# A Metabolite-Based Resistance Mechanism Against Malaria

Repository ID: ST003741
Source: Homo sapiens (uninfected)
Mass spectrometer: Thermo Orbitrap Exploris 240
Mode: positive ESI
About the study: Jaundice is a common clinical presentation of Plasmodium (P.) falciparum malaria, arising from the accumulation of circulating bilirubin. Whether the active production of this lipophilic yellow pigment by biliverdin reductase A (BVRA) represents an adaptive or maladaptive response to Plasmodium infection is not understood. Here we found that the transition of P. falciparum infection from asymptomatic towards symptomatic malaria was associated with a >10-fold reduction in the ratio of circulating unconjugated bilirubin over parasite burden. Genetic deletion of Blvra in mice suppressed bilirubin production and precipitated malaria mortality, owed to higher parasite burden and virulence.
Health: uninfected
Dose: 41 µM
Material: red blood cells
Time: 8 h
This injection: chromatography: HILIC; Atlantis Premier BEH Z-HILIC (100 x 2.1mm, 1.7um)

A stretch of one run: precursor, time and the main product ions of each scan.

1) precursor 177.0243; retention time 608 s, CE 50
strong (>30%): 41.5218 41.6267 42.0769 47.1322 49.7196 177.0248

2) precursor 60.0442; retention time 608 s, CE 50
strong (>30%): 43.0178 60.0443
weak (<5%): 42.0337

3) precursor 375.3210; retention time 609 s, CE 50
strong (>30%): 57.9499 61.9473 189.7863 305.9012 318.8473

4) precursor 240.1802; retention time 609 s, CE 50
strong (>30%): 59.4052 99.7894

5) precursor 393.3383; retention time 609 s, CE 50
strong (>30%): 251.1669 322.2529
medium (5-30%): 53.6802 55.0703 57.3103 58.8653 76.3727 78.5122 79.8214 167.5572

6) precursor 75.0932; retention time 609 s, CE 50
strong (>30%): 46.0650 47.0683
medium (5-30%): 57.9139 61.9819

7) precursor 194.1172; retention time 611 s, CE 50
strong (>30%): 135.0439 194.1172
medium (5-30%): 58.0652 105.0009 107.0493

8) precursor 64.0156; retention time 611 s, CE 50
strong (>30%): 53.6205

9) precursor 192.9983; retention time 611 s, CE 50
strong (>30%): 47.0192 48.0497 53.0051 107.9599 109.9887

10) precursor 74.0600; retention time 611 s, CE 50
strong (>30%): 46.0650

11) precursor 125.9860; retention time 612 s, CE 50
strong (>30%): 108.0445
medium (5-30%): 42.7570 51.0966 65.5335 85.6038 114.0526

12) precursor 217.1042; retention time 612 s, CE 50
strong (>30%): 81.0061 109.8820 197.9253 197.9478 217.1047
